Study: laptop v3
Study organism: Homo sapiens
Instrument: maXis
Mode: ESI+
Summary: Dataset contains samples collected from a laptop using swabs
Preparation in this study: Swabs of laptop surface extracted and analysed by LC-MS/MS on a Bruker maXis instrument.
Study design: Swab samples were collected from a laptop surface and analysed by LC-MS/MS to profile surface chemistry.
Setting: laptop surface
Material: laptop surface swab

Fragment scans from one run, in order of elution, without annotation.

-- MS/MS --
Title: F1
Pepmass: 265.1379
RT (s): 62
#ProductMz	rel. int.
265.1385	100
249.1494	55
124.0456	53
198.9644	48
249.1608	47
213.1143	45
137.0631	44
204.8785	44
207.1332	42
137.0240	40
226.0577	40
134.9920	38
140.9597	38
146.0621	38
149.0938	37
107.0919	36
148.1145	36
159.0847	36
103.0399	35
179.0445	35
204.1362	35
177.0809	35

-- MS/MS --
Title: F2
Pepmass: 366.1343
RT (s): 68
#ProductMz	rel. int.
183.0986	100
366.1386	74
233.0867	45
187.2057	29
197.0058	29
150.1324	29
329.1215	27
290.9094	26
193.1564	25
257.0113	25
210.0771	23
231.1115	23
284.0483	23
299.1269	23
244.1131	22
107.0836	22
319.2791	22
163.0722	21
283.1400	21
201.0765	21
205.0920	21
248.9777	21

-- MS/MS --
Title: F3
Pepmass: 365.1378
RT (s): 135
#ProductMz	rel. int.
365.1342	100
167.0646	14
159.0018	11
244.2621	11
363.0851	11
363.2421	11
201.0510	10
239.0562	9
258.0035	9
271.0067	9
280.1904	9
347.1838	9
195.0984	9
215.0985	9
281.1198	9
150.1518	9
197.0838	9
229.0091	9
181.0865	8
185.8097	8
200.1075	8
205.0868	8

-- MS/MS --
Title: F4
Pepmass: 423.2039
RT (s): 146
#ProductMz	rel. int.
223.0936	100
225.1077	41
226.1086	23
139.0390	12
139.0677	11
209.0779	11
313.9500	10
349.1241	10
245.0396	10
265.1470	10
137.0652	10
195.0706	10
207.1050	10
239.0564	10
50.0083	10
163.0364	10
151.0375	10
239.0226	10
189.0739	9
216.0941	9
231.1142	9
160.9863	9

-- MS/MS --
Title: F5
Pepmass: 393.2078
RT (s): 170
#ProductMz	rel. int.
393.2077	100
152.0583	11
209.0733	9
149.0284	8
162.0400	7
355.0938	7
221.0801	7
216.0297	6
208.9599	6
222.0687	6
151.0396	6
289.0566	6
199.0354	6
239.0286	6
253.0161	6
321.1609	6
175.9789	6
283.8136	6
105.0725	5
148.0585	5
151.0814	5
189.0902	5

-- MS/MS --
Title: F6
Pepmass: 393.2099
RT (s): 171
#ProductMz	rel. int.
393.2084	100
133.0667	14
181.0444	12
151.0400	12
183.0820	11
178.0771	10
175.0754	9
179.0692	9
323.4030	8
182.0878	8
220.1233	8
253.0510	8
211.0878	8
223.0999	8
108.0591	8
109.0764	8
134.1015	8
161.0613	8
119.9864	8
109.1304	8
149.0135	8
155.8158	8

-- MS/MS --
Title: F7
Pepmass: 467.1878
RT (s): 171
#ProductMz	rel. int.
467.1850	100
283.1522	55
281.1349	26
165.0843	22
279.1176	20
123.0508	19
251.1232	19
265.1411	18
215.1043	18
239.1226	17
207.0729	16
187.1538	16
433.1518	16
315.1139	15
449.1877	15
284.1552	15
346.6688	14
208.1187	14
155.0696	14
163.0695	14
437.2088	13
151.0382	13

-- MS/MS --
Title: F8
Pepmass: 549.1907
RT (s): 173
#ProductMz	rel. int.
549.1925	100
387.1420	56
352.1121	50
189.0493	43
279.1235	42
323.1473	32
283.1552	31
281.1313	27
353.1172	27
267.1511	25
205.0461	24
265.1380	24
190.0540	23
293.1443	23
293.1066	23
167.0716	22
310.2507	22
297.1967	22
151.0390	20
307.1484	20
339.1458	20
291.1190	19

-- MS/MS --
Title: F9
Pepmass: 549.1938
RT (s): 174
#ProductMz	rel. int.
549.1920	100
387.1433	73
189.0514	47
163.0413	30
305.1299	26
291.1209	26
181.0520	23
185.0647	22
323.1528	22
192.0602	22
352.1184	21
281.1350	21
267.1546	20
365.1412	20
337.1304	19
283.1521	19
293.1292	19
295.1141	18
175.0356	17
129.9747	16
297.1580	16
107.0522	15

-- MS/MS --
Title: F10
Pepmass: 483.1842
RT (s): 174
#ProductMz	rel. int.
283.1503	100
483.1812	76
481.2574	64
137.0582	51
281.1352	30
159.0441	24
284.1504	24
265.1448	22
265.0948	21
253.1029	20
289.1747	17
255.1239	16
205.0829	16
176.0843	15
179.0414	15
203.1085	15
275.1004	15
292.1546	15
117.0120	15
148.0148	15
326.0901	15
95.0441	15

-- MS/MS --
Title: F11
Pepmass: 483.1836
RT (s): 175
#ProductMz	rel. int.
483.1833	100
481.2540	27
137.0613	22
224.0818	18
283.1515	16
335.0896	16
253.1386	14
146.0427	13
122.0339	12
153.0574	12
267.1154	12
298.1747	12
309.1206	11
189.0533	11
350.1281	10
237.0897	10
160.0541	10
127.9268	9
176.1294	9
272.1307	9
297.1066	9
267.0894	9

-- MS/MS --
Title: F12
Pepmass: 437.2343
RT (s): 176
#ProductMz	rel. int.
437.2360	100
139.0349	6
151.0375	6
255.1209	6
151.0802	6
253.1406	5
123.0398	5
295.1554	5
144.1027	5
188.0842	5
251.1256	4
149.0281	4
105.1294	4
219.0713	4
350.3179	4
144.8630	4
146.0932	4
170.9948	4
139.0724	4
186.0944	4
265.1347	4
247.0140	4

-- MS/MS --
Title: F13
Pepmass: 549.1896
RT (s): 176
#ProductMz	rel. int.
549.1918	100
189.0535	38
387.1407	31
265.1414	19
281.1388	18
307.1100	18
353.1143	17
323.1482	17
337.0953	16
297.1682	14
181.0482	14
185.0475	14
225.0466	12
283.1541	12
352.1064	12
310.6678	11
476.3377	11
421.6654	10
209.0779	10
364.8811	9
335.2498	9
54.9068	9

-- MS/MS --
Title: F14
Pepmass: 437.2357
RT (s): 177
#ProductMz	rel. int.
437.2355	100
249.1472	14
159.0797	9
167.0741	9
137.0639	8
211.0813	6
109.1035	6
207.1189	6
178.0428	6
255.0862	6
221.0627	6
137.0305	6
221.1515	6
224.0411	6
283.0304	6
147.0433	5
254.9578	5
234.0867	5
253.1367	5
307.6926	5
121.0956	5
121.0675	5

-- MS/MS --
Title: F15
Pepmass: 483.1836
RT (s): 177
#ProductMz	rel. int.
483.1857	100
481.2620	60
283.1559	43
297.1240	33
265.0794	26
267.1615	18
284.1531	16
251.1284	14
184.0791	14
254.1375	13
266.1123	13
335.0918	13
145.8555	12
222.0632	12
207.0674	12
181.0484	12
281.0881	11
101.0253	11
331.0978	11
219.0657	11
224.0854	11
156.0494	11

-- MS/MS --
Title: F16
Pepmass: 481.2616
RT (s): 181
#ProductMz	rel. int.
481.2604	100
137.0599	28
221.0574	12
283.1508	12
282.0902	11
297.1131	11
199.0766	11
285.1118	11
315.1234	8
237.0994	8
222.0697	7
265.0864	7
116.0570	7
122.0340	7
271.0998	6
235.0868	6
267.1530	6
75.9533	5
286.8232	5
177.8014	5
419.1504	5
239.1673	5

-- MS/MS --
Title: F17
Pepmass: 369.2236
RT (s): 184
#ProductMz	rel. int.
369.2227	100
367.1801	32
367.2105	25
155.0672	18
131.0906	14
351.2132	14
129.1512	12
161.0748	12
116.0677	12
106.9746	12
137.1003	12
351.1667	12
158.9969	11
195.0402	11
159.0796	11
155.0994	11
188.0664	11
249.0875	11
249.1471	11
110.0277	10
233.1110	10
236.1264	10

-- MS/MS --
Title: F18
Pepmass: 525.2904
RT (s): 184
#ProductMz	rel. int.
525.2879	100
281.1366	19
267.1576	18
265.1434	17
219.1015	14
283.1493	10
211.0748	9
181.0495	7
151.0428	7
157.0618	6
295.1567	6
323.1387	6
131.0489	5
297.1663	5
137.0519	5
285.1486	5
263.1216	5
213.0736	5
268.1615	5
282.0969	5
213.0475	5
163.0747	5

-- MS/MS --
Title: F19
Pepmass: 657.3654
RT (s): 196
#ProductMz	rel. int.
657.3698	100
181.0475	35
267.1508	24
151.0385	11
281.0885	11
138.1290	9
352.2113	9
199.0877	9
417.0887	9
265.1354	9
528.7162	8
323.1437	8
294.1041	8
499.2154	8
197.0252	8
313.1579	8
163.0391	7
189.0934	7
161.1024	7
311.1057	7
338.8239	7
155.0746	7

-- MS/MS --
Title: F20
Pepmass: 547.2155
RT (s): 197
#ProductMz	rel. int.
547.2190	100
267.1539	31
268.1577	23
169.0865	21
207.0685	20
167.0719	20
305.1407	18
161.0579	18
151.0392	17
222.0632	15
307.1516	15
106.0040	14
283.1309	14
181.0457	14
152.0516	13
163.0747	13
137.0641	12
208.1074	12
271.0594	12
398.7083	12
400.1390	12
440.7632	12

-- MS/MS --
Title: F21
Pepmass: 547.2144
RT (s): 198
#ProductMz	rel. int.
547.2155	100
267.1527	42
307.1470	12
167.0733	11
185.1109	9
305.1310	9
277.1230	8
295.1314	8
211.0810	8
132.0964	8
329.1283	7
177.0886	6
245.1037	6
142.0286	6
269.1712	6
287.1261	6
532.1884	6
106.8881	6
237.1649	6
165.0689	6
135.0454	6
151.1157	6

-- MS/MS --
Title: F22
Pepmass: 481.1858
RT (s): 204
#ProductMz	rel. int.
137.0594	100
161.0610	26
285.1125	23
165.0626	22
479.2812	21
194.0720	20
122.0342	20
211.0743	18
251.0691	17
138.0660	16
206.0718	16
195.0769	15
107.0918	15
238.0645	15
479.2507	15
151.0397	15
177.0544	14
297.1131	14
295.0983	13
265.0858	13
249.0955	13
259.0977	13

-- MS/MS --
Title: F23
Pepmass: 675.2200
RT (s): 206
#ProductMz	rel. int.
349.1044	100
350.1086	14
346.0940	11
351.1164	9
211.0756	7
337.0924	5
295.0835	4
225.0925	4
347.0981	3

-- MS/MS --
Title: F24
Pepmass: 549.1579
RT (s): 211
#ProductMz	rel. int.
549.1587	100
367.2088	9
307.1492	9
137.0626	8
211.0778	8
249.0981	8
207.0544	7
105.0676	7
327.6798	6
477.1714	6
139.0490	6
365.0779	6
125.0619	5
365.1975	5
547.2667	5
267.0732	5
267.1534	5
273.1420	5
192.0854	5
249.8506	5
147.0490	5
184.0735	5

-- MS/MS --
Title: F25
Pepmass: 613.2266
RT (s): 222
#ProductMz	rel. int.
167.0697	100
181.0534	42
235.1083	37
151.0714	30
159.1158	27
235.0899	27
417.1594	27
145.0642	26
183.0336	25
319.1260	24
309.1016	24
191.0689	24
211.0747	23
611.3228	23
281.1364	23
281.1779	23
189.1641	22
349.1923	22
289.1027	21
387.1402	21
137.0601	21
385.1269	20

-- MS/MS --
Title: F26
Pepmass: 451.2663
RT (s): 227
#ProductMz	rel. int.
451.2646	100
251.1246	25
435.2741	23
433.2513	23
449.2480	22
207.0706	19
195.0983	18
275.1340	18
117.0681	16
321.1540	14
268.1563	13
307.1498	12
181.0469	12
317.1814	11
66.0593	11
297.0771	11
193.1167	11
147.1241	10
195.0789	10
223.0917	10
161.1377	10
205.0946	10

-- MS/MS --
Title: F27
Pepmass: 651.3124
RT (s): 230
#ProductMz	rel. int.
233.1516	100
598.1927	48
233.0783	42
441.1468	41
267.1647	29
597.1982	28
163.0744	25
649.3417	25
148.0803	25
364.2202	24
184.0745	24
234.1540	24
442.1552	24
177.0542	23
231.1352	23
443.1811	23
209.1306	22
321.2108	22
157.0954	22
159.1120	22
233.1148	22
235.1327	22

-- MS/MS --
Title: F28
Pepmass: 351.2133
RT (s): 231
#ProductMz	rel. int.
351.2141	100
349.1961	13
333.2018	11
349.1674	6
193.1262	6
129.0673	5
109.0626	5
238.1163	4
323.1774	3
267.0208	3
283.0933	3
183.1087	3
167.0727	3
146.0587	3
179.1053	3
212.1019	3
333.1664	3
53.8947	3
175.0462	3
279.1491	3
169.1042	3
115.0521	3

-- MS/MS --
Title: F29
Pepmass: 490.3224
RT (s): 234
#ProductMz	rel. int.
267.1570	100
253.0793	90
162.0552	80
249.1418	77
471.2281	76
309.1680	75
309.1182	69
125.0618	66
181.0519	66
168.0708	62
423.2911	62
476.2766	60
159.1245	57
293.1709	56
455.2917	56
167.1088	55
194.1162	52
323.1525	51
399.2636	51
185.1217	50
309.9285	50
436.2029	50

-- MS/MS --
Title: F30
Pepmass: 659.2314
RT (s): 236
#ProductMz	rel. int.
181.0485	100
349.1957	33
351.2140	22
391.2140	19
335.1849	18
255.1706	16
350.1611	15
209.0855	14
173.0664	14
213.1268	13
168.0869	13
182.0504	13
231.1170	13
163.0746	13
340.0909	13
416.1368	13
263.1625	13
145.0621	12
161.0921	12
347.1458	12
363.1831	12
287.1696	12

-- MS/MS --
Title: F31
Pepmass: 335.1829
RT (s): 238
#ProductMz	rel. int.
335.1843	100
333.1714	35
137.0605	23
165.0664	17
333.2013	15
121.0932	14
144.0788	14
207.1093	14
231.1082	14
162.0629	13
216.1379	13
164.0665	13
288.1649	13
97.0633	13
121.0473	13
128.0685	13
185.0974	12
306.1768	12
79.9382	12
117.0702	12
141.0232	12
131.0788	12

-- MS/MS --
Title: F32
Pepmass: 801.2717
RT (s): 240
#ProductMz	rel. int.
801.2724	100
399.1408	42
249.1499	30
133.0626	29
209.1214	29
159.1137	26
137.0610	24
169.0954	24
219.1418	24
393.0853	23
107.0855	23
157.1004	23
385.1268	23
335.1868	22
210.1315	21
175.0334	21
97.0633	21
211.1271	20
447.2724	20
107.0491	20
163.0708	20
391.2541	20

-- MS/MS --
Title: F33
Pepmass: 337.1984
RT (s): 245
#ProductMz	rel. int.
337.1961	100
335.1841	33
147.1189	23
319.1864	22
335.2226	22
243.1352	17
167.0695	15
91.0527	13
209.0808	13
125.0553	12
153.0728	12
193.1341	12
267.0621	12
149.1131	12
227.1231	12
275.1603	12
297.1191	12
149.0948	11
122.0492	11
278.1403	11
131.0700	11
322.1598	11

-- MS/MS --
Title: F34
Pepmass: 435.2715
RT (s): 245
#ProductMz	rel. int.
435.2729	100
417.2622	16
433.2403	13
321.1660	12
433.2744	12
377.1882	11
336.1789	11
415.2469	10
143.0852	9
295.3520	8
265.1512	8
237.0683	8
239.0688	8
433.2160	7
91.0546	7
147.0538	7
254.0992	7
308.1455	7
377.2310	7
182.0529	7
111.0395	7
138.0261	7

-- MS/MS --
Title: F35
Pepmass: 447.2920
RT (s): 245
#ProductMz	rel. int.
447.2892	100
335.1848	52
251.1655	49
194.0803	36
309.1660	29
349.1944	26
260.1383	26
361.0736	25
387.2077	23
307.1530	23
165.0536	22
433.2574	22
195.0661	22
209.0980	21
232.1251	21
290.2379	21
147.0441	20
212.0876	20
267.1541	20
151.0546	20
297.2758	20
431.1978	20

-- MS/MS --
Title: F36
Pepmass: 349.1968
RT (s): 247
#ProductMz	rel. int.
349.1994	100
347.1795	20
247.1514	14
260.9020	13
229.0149	13
114.9519	13
105.0702	13
332.2236	13
185.1311	12
211.0636	12
59.0796	12
125.0570	12
233.1471	12
171.0338	12
236.1353	12
280.1436	12
187.1241	12
211.1243	12
184.0761	12
235.0883	12
143.0851	11
305.1733	11

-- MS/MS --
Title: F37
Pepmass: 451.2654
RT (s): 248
#ProductMz	rel. int.
451.2640	100
433.2498	51
335.1851	47
336.1824	25
251.1249	24
449.2512	19
309.1649	18
393.2222	18
277.1361	16
449.2090	16
265.1364	15
377.1995	15
295.1549	14
434.2634	14
435.2772	14
333.1701	13
349.2035	12
165.1327	12
154.0065	11
179.1853	11
95.0888	11
173.0607	11

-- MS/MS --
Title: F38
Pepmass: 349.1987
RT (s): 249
#ProductMz	rel. int.
349.1979	100
251.1216	9
347.1827	9
138.8356	8
227.0750	7
248.9836	7
152.1122	7
123.0839	6
164.0689	6
119.0795	6
150.0566	6
133.0993	6
307.0053	6
166.0616	6
303.1569	6
107.0485	6
191.1081	6
95.0500	5
135.0796	5
196.1691	5
223.1309	5
105.0825	5

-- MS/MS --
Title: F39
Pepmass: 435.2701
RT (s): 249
#ProductMz	rel. int.
435.2727	100
433.2484	17
291.1937	14
335.1784	13
319.1492	11
418.2614	10
251.1467	10
263.1327	10
377.2357	9
333.2088	9
379.2162	8
155.0794	8
151.0834	7
180.0728	7
183.1061	7
417.2573	6
251.1223	6
369.1246	6
276.1476	6
144.0262	6
209.1209	6
110.0602	6

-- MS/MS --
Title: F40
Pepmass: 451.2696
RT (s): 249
#ProductMz	rel. int.
451.2659	100
449.2476	67
335.1792	44
336.1902	20
433.2478	20
251.1292	17
377.1966	15
233.1123	14
173.1320	13
309.1669	13
293.1351	12
123.0155	12
193.1186	12
291.1649	12
377.2299	12
235.0900	11
435.2437	11
349.1971	11
308.1701	11
250.1490	11
301.1901	10
414.2463	10

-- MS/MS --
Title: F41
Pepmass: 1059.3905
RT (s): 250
#ProductMz	rel. int.
1059.3826	100
205.0487	66
1057.3789	60
649.2142	56
167.0671	52
207.0654	47
429.1487	45
163.0737	43
351.2227	36
151.0759	35
418.1611	34
179.0667	34
185.1136	34
151.0403	33
835.2667	32
679.2239	30
131.0881	29
402.2214	28
417.1523	27
399.1047	27
143.0851	27
181.0537	27

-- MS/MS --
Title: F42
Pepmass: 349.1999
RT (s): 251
#ProductMz	rel. int.
349.1978	100
347.1786	19
145.0996	13
251.1216	13
189.0326	12
331.1874	11
121.0581	10
109.0742	10
195.1230	9
95.0984	9
167.0238	9
172.0806	9
188.9916	9
64.9215	9
120.0864	9
121.0799	9
151.0432	9
179.0015	9
237.0465	9
237.1138	9
105.0314	9
167.0546	9

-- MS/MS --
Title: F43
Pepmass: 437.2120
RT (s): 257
#ProductMz	rel. int.
437.2141	100
435.2703	59
435.2355	56
181.0632	24
434.2484	23
377.1827	20
337.1093	18
145.1046	17
153.0506	16
131.0540	16
143.0781	16
151.0945	15
133.0696	14
178.1169	14
276.1739	14
419.2230	14
153.0668	14
218.0688	14
317.1327	13
137.0979	13
164.0053	13
175.1543	12

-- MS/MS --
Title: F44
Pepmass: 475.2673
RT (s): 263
#ProductMz	rel. int.
475.2632	100
473.2563	36
129.0705	25
157.0928	24
261.1036	22
336.1831	21
123.0422	19
108.9955	19
317.1790	18
417.2187	18
210.0626	17
211.1496	17
109.1243	17
276.1345	17
96.0902	17
183.1210	17
186.1400	17
207.0760	16
213.1143	16
240.0724	15
307.1034	15
293.1464	15

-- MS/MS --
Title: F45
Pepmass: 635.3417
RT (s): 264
#ProductMz	rel. int.
633.3596	100
633.3527	74
632.3406	47
323.0900	43
307.1499	37
379.1602	36
493.2795	35
227.1254	30
393.2305	29
181.0484	29
323.1474	29
351.2162	29
267.1729	28
365.1874	27
269.1410	27
355.1158	26
365.1600	26
265.1336	25
352.2142	25
499.1514	25
193.1245	24
151.1110	23

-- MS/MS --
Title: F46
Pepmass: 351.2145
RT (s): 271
#ProductMz	rel. int.
351.2144	100
349.1972	61
333.1740	17
198.0956	17
123.0861	16
165.0306	16
145.0639	16
179.1055	16
105.0723	15
217.0950	15
241.1054	14
174.0323	14
109.0639	14
165.1200	14
189.0876	14
294.2390	14
97.0633	13
122.0558	13
107.0897	13
148.0925	13
229.1234	13
179.0667	13

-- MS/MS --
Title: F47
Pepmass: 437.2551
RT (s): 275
#ProductMz	rel. int.
435.2702	100
417.2546	12
434.2635	8
171.1095	7
349.1953	7
125.0577	7
109.0641	7
333.1636	7
240.1588	6
145.0665	6
427.2052	6
136.0616	6
253.1052	6
368.8160	6
186.1381	6
250.1527	6
127.0693	5
88.0646	5
105.0725	5
117.0769	5
301.1631	5
349.2659	5

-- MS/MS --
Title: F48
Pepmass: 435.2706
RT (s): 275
#ProductMz	rel. int.
435.2704	100
433.2572	16
95.0501	7
211.0790	7
97.0673	7
177.0782	6
417.2268	6
184.0736	5
335.1811	5
167.0833	5
415.2421	5
351.1739	5
131.0427	5
161.0974	5
320.1002	5
277.1927	5
329.7818	5
390.2365	5
165.9106	4
172.9847	4
247.2017	4
78.9545	4

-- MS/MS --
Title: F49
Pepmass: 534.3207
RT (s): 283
#ProductMz	rel. int.
184.0757	100
393.2236	61
177.0538	59
249.1483	46
247.1286	42
419.2389	42
351.2158	41
364.2068	41
335.1795	41
219.0991	40
517.3337	37
515.2833	36
277.1783	35
277.1101	34
333.2042	34
531.2839	31
213.0504	31
375.1951	30
299.1647	30
407.2359	30
166.0656	29
174.0640	29

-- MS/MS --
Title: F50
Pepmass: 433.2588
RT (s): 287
#ProductMz	rel. int.
433.2568	100
431.2395	40
165.0758	29
252.1366	20
159.1398	19
189.0959	18
264.8066	18
249.1460	17
199.1552	17
194.1470	17
289.0909	16
105.0684	16
124.0390	15
243.1571	15
251.0529	15
147.0443	15
166.9112	15
190.1008	15
213.0678	15
333.1671	15
107.0846	14
123.0399	14

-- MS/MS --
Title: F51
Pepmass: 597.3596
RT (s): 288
#ProductMz	rel. int.
597.3597	100
595.3424	38
291.1177	25
595.3831	21
165.0887	21
209.0798	20
223.0701	19
231.1416	18
335.2251	18
305.1757	17
423.2062	17
263.1012	16
269.1334	16
137.0601	15
337.2057	15
594.3242	15
223.0955	15
107.0959	15
203.1028	14
347.1813	13
387.2242	13
270.1394	13

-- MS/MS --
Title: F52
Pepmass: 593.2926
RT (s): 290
#ProductMz	rel. int.
591.3093	100
223.0726	90
591.3594	80
267.1564	60
125.0614	59
107.0510	54
323.1518	51
309.1534	50
147.0830	45
183.0741	43
293.2055	42
451.2289	42
577.3881	42
279.1389	41
193.0982	41
249.1440	40
235.0787	39
283.1453	39
409.1751	38
185.1003	37
557.2668	37
418.2268	35

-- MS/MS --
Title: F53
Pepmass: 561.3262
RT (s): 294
#ProductMz	rel. int.
561.3333	100
171.1014	49
559.3267	49
559.2367	47
355.2155	36
227.1275	30
373.2206	30
181.0830	27
545.3124	26
97.1019	25
139.0753	25
241.0746	25
369.2260	24
388.2395	24
249.1523	24
125.0953	23
323.0814	22
541.3119	21
320.1381	21
263.1781	21
291.1704	21
525.3061	20

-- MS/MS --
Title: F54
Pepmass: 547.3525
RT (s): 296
#ProductMz	rel. int.
547.3578	100
545.3214	56
193.1172	26
333.1954	23
107.0876	23
359.2516	23
309.1725	22
223.0892	22
239.1267	22
293.2095	21
369.2409	20
333.1624	18
387.2394	17
388.2427	17
545.2777	17
371.2310	17
473.2838	17
277.1782	16
531.3260	16
445.2126	16
493.2516	16
245.1352	16

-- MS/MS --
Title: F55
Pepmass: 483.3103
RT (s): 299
#ProductMz	rel. int.
483.3055	100
481.2693	27
109.0660	22
123.0817	21
334.7802	18
232.1099	16
193.0235	16
131.0859	15
405.1821	15
481.3130	15
229.0631	14
166.1488	14
187.1157	14
480.2973	14
161.0922	14
239.1517	14
263.1102	14
283.1705	14
119.0819	13
159.0795	13
252.0587	13
267.1510	13

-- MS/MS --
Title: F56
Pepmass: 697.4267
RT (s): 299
#ProductMz	rel. int.
697.4229	100
695.3217	27
175.1148	24
177.0463	22
509.3368	21
486.2493	21
459.2480	20
694.3741	18
684.5369	16
184.0721	16
405.2221	16
488.2375	15
491.3211	15
640.2928	15
213.0937	14
251.1692	14
330.0597	14
409.2631	14
543.8151	14
122.0162	13
202.9019	13
294.1093	13

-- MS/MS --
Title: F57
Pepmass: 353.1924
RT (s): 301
#ProductMz	rel. int.
351.2139	100
157.0618	16
146.1147	15
219.1388	14
194.0961	14
333.2043	14
231.1383	14
278.1834	13
319.2678	12
121.1041	12
274.1944	12
279.2023	12
257.0750	12
209.0518	12
288.2389	12
195.0676	11
225.0747	11
259.0903	11
261.1589	11
351.3083	11
103.0538	11
282.2141	11

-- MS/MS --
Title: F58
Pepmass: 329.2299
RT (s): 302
#ProductMz	rel. int.
329.2292	100
312.0858	16
131.0906	11
133.1064	11
247.2050	11
285.1654	11
211.0726	11
273.1751	10
130.0749	10
133.0605	10
173.0397	10
223.0689	9
249.1001	9
107.0440	9
143.0877	9
170.1302	9
145.1048	9
153.0286	9
181.0697	9
300.0597	9
115.0545	9
167.0705	9

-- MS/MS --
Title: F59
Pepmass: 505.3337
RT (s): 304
#ProductMz	rel. int.
505.3344	100
317.1709	14
318.1763	6
503.3385	4
503.2778	3
471.2869	3
203.1431	2
403.2157	2
461.2935	2
123.0929	2
449.6664	2
147.1142	2
319.3111	2
416.1352	2
467.3178	2
249.1598	2
149.0914	2
195.1024	2
247.0408	2
396.3611	2
296.7997	2
165.0129	2

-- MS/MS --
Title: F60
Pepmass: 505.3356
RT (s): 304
#ProductMz	rel. int.
505.3350	100
317.1741	17
503.2873	7
163.1107	5
503.3308	5
318.1761	5
99.0483	4
487.3291	4
149.0962	4
262.7235	4
216.2083	3
236.0928	3
259.2092	3
444.7843	3
226.0367	3
365.2690	3
207.0759	3
502.2881	3
259.1316	3
214.0558	3
229.1115	3
236.1325	3

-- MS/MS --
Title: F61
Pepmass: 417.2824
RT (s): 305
#ProductMz	rel. int.
417.2798	100
211.0697	8
139.0092	7
155.0202	7
260.0680	7
255.1433	7
347.1988	7
181.0484	6
189.2436	6
205.9871	6
258.1219	6
291.1230	6
135.1098	6
184.1007	6
205.0806	6
119.0821	5
193.0513	5
261.1755	5
268.1110	5
335.1336	5
223.0934	5
261.1369	5

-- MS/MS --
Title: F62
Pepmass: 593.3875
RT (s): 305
#ProductMz	rel. int.
593.3859	100
205.0460	62
137.0581	48
203.1065	37
175.0747	29
176.0815	23
591.3065	23
591.3375	22
138.0590	21
145.0656	21
173.0659	19
247.0592	19
151.0751	19
123.0458	18
174.0652	15
206.0494	15
231.1145	15
349.1979	15
189.0915	14
223.0719	14
591.3998	14
333.1698	14

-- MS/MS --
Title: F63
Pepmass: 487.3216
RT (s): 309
#ProductMz	rel. int.
487.3240	100
303.1639	34
145.1014	25
485.2913	24
304.1550	21
181.0883	21
187.0722	19
239.0533	19
244.0880	19
250.0862	19
337.1237	18
161.1301	18
185.0487	18
378.1343	18
142.9068	17
177.0780	17
179.0336	17
233.0773	17
275.1569	17
331.2204	17
415.2426	17
203.0917	17
